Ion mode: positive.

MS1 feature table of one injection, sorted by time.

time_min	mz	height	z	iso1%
10.62	601.515	1.1e4	-	-
10.62	347.817	1.0e4	-	-
10.62	370.751	8.2e3	-	-
10.62	394.754	7.7e3	-	-
10.62	420.762	6.4e3	-	-
10.62	189.113	5.3e3	-	-
10.62	137.986	7.5e4	1	15
10.62	163.989	2.4e4	-	-
10.62	124.956	2.3e4	-	-
10.62	299.887	1.5e4	-	-
10.62	979.444	7.4e3	-	-
10.62	396.768	6.6e3	-	-
10.62	481.727	5.7e3	-	-
10.63	96.960	5.7e4	-	-
10.63	369.350	1.7e4	-	-
10.63	943.394	1.5e4	-	-
10.63	182.960	1.3e4	-	-
10.63	108.959	7.6e3	-	-
10.63	204.888	6.6e3	-	-
10.63	284.920	6.2e3	-	-
10.63	230.138	4.6e4	-	-
10.63	174.954	2.9e4	-	-
10.63	90.506	2.8e4	-	-
10.63	133.927	1.5e4	-	-
10.63	91.504	1.2e4	-	-
10.63	99.511	9.3e3	-	-
10.63	243.922	8.0e3	-	-
10.63	117.957	7.6e3	-	-
10.63	296.856	5.3e3	-	-
10.64	124.086	6.9e4	-	-
10.64	172.954	5.0e4	-	-
10.64	131.928	3.4e4	-	-
10.64	225.911	3.4e4	-	-
10.64	81.520	3.2e4	-	-
10.64	241.881	3.1e4	-	-
10.64	247.167	2.0e4	1	17
10.64	278.891	1.4e4	-	-
10.64	238.943	1.4e4	-	-
10.64	197.915	1.3e4	-	-
10.64	163.097	1.1e4	-	-
10.64	61.007	1.1e4	-	-
10.64	156.985	9.1e3	-	-
10.64	194.154	8.8e3	-	-
10.64	231.904	8.6e3	-	-
10.64	201.974	6.9e3	-	-
10.64	101.949	6.6e3	-	-
10.64	142.976	5.4e4	-	-
10.64	184.002	2.3e4	-	-
10.64	111.982	2.1e4	-	-
10.64	125.081	1.4e4	-	-
10.64	68.993	1.3e4	-	-
10.64	186.956	1.2e4	-	-
10.64	165.112	1.1e4	-	-
10.64	272.933	1.1e4	-	-
10.64	149.081	9.3e3	-	-
10.64	209.937	6.5e3	-	-
10.64	245.914	6.5e3	-	-
10.64	280.887	5.3e3	-	-
10.65	89.506	4.0e4	-	-
10.65	115.961	2.1e4	-	-
10.65	118.064	1.6e4	-	-
10.65	129.951	8.3e3	-	-
10.66	156.040	9.3e3	-	-
10.66	149.955	8.7e3	-	-
10.66	265.900	5.9e3	-	-
10.66	169.975	3.3e4	-	-
10.66	247.894	2.4e4	-	-
10.66	176.970	9.0e3	-	-
10.66	56.966	5.2e3	-	-
10.67	123.039	1.8e4	-	-
10.67	82.013	9.7e3	-	-
10.67	127.966	8.3e3	-	-
10.67	147.034	5.3e3	-	-
10.67	189.959	5.9e3	-	-
10.68	230.889	2.6e4	-	-
10.68	271.913	2.6e4	-	-
10.68	239.962	1.7e4	-	-
10.68	392.815	1.5e4	-	-
10.68	258.887	1.3e4	-	-
10.68	288.920	1.0e4	-	-
10.68	56.965	5.2e3	-	-
10.68	239.966	1.7e4	-	-
10.68	89.939	6.4e3	-	-
10.68	73.531	6.1e3	-	-
10.69	112.955	3.2e4	-	-
10.69	244.946	5.8e3	-	-
10.69	154.002	5.3e3	-	-
10.69	275.888	2.0e4	-	-
10.69	231.904	8.1e3	-	-
10.69	189.960	5.8e3	-	-
10.69	265.903	5.5e3	-	-
10.70	219.896	3.8e4	-	-
10.70	289.928	5.2e3	-	-
10.70	248.900	7.6e3	-	-
10.71	167.011	2.6e4	-	-
10.71	236.939	1.2e4	-	-
10.71	297.872	1.2e4	-	-
10.71	273.951	7.2e3	-	-
10.72	208.942	3.7e4	-	-
10.72	131.968	1.1e4	-	-
10.75	171.992	1.8e4	-	-
10.77	148.975	7.8e3	-	-
10.79	302.928	8.2e3	-	-
10.79	146.978	1.2e4	-	-
10.80	261.898	6.9e3	-	-
10.82	218.974	1.7e4	-	-
10.82	177.950	1.4e4	-	-
10.84	276.895	1.1e4	-	-
10.85	98.511	8.2e3	-	-
10.85	218.971	1.4e4	-	-
10.85	115.977	6.4e3	-	-
10.85	247.894	6.0e3	-	-
10.86	218.151	5.7e3	-	-
10.86	195.958	6.1e3	-	-
10.87	247.891	6.0e3	-	-
10.88	248.897	7.0e3	-	-
10.89	318.898	1.0e4	-	-
10.90	261.898	6.4e3	-	-
10.90	323.877	6.1e3	-	-
10.91	234.946	8.3e3	-	-
10.91	155.989	5.9e3	-	-
10.92	145.955	6.5e3	-	-
10.94	334.870	7.3e3	-	-
10.94	114.965	1.4e4	-	-
10.94	259.892	1.1e4	-	-
10.95	276.895	1.1e4	-	-
10.95	287.888	2.4e4	-	-
10.96	215.092	6.6e3	-	-
10.96	218.151	7.8e3	-	-
10.98	146.974	6.2e3	-	-
10.99	234.946	8.3e3	1	18
10.99	248.900	7.0e3	-	-
10.99	261.895	5.6e3	-	-
10.99	72.937	5.4e3	-	-
11.00	279.093	7.0e4	-	-
11.00	316.052	3.6e4	1	14
11.00	88.950	2.8e4	-	-
11.00	198.937	1.8e4	-	-
11.00	273.951	1.5e4	-	-
11.00	77.038	1.5e4	-	-
11.00	131.083	1.2e4	-	-
11.00	368.839	5.7e3	-	-
11.01	182.985	5.2e4	-	-
11.01	236.939	9.9e3	-	-
11.01	307.904	7.0e3	-	-
11.01	200.994	1.3e4	-	-
11.01	155.988	5.8e3	-	-
11.02	273.948	1.0e4	-	-
11.03	255.938	1.1e4	-	-
11.04	295.881	5.2e3	-	-
11.05	142.969	1.4e4	-	-
11.08	279.089	6.7e3	-	-
11.09	236.939	8.7e3	-	-
11.10	234.946	6.1e3	-	-
11.10	247.894	5.3e3	-	-
11.11	279.092	6.6e3	-	-
11.12	248.897	5.2e3	-	-
11.14	97.968	2.1e4	-	-
11.14	260.922	6.0e3	-	-
11.14	305.897	5.8e3	-	-
11.15	271.913	1.8e4	-	-
11.15	142.968	1.5e4	-	-
11.16	236.939	8.9e3	-	-
11.18	218.148	1.2e4	-	-
11.18	215.089	7.0e3	-	-
11.20	258.883	6.1e3	-	-
11.21	219.896	6.2e3	-	-
11.22	271.916	1.6e4	-	-
11.23	218.974	5.8e3	-	-
11.24	255.938	1.0e4	-	-
11.24	259.895	5.8e3	-	-
11.24	218.151	1.3e4	-	-
11.25	219.899	6.2e3	-	-
11.27	248.897	5.2e3	-	-
11.27	273.951	1.3e4	-	-
11.27	218.971	5.3e3	-	-
11.29	232.927	5.4e3	-	-
11.30	273.955	1.3e4	-	-
11.31	218.974	5.5e3	-	-
11.34	219.896	5.7e3	-	-
11.35	273.951	1.4e4	-	-
11.38	158.026	2.9e4	-	-
11.38	218.151	1.5e4	-	-
11.41	219.896	5.8e3	-	-
11.50	279.094	7.6e4	-	-
11.50	316.052	4.3e4	-	-
11.50	241.977	4.1e4	-	-
11.50	88.951	3.3e4	-	-
11.50	77.036	2.0e4	-	-
11.50	198.938	1.9e4	-	-
11.50	188.918	1.6e4	-	-
11.50	100.110	1.2e4	-	-
11.50	350.834	1.1e4	-	-
11.50	220.870	1.1e4	-	-
11.50	231.904	7.4e3	-	-
11.50	368.841	7.0e3	-	-
11.51	236.073	4.4e4	-	-
11.51	290.945	6.9e3	-	-
11.54	236.936	7.8e3	-	-
11.57	273.951	1.3e4	-	-
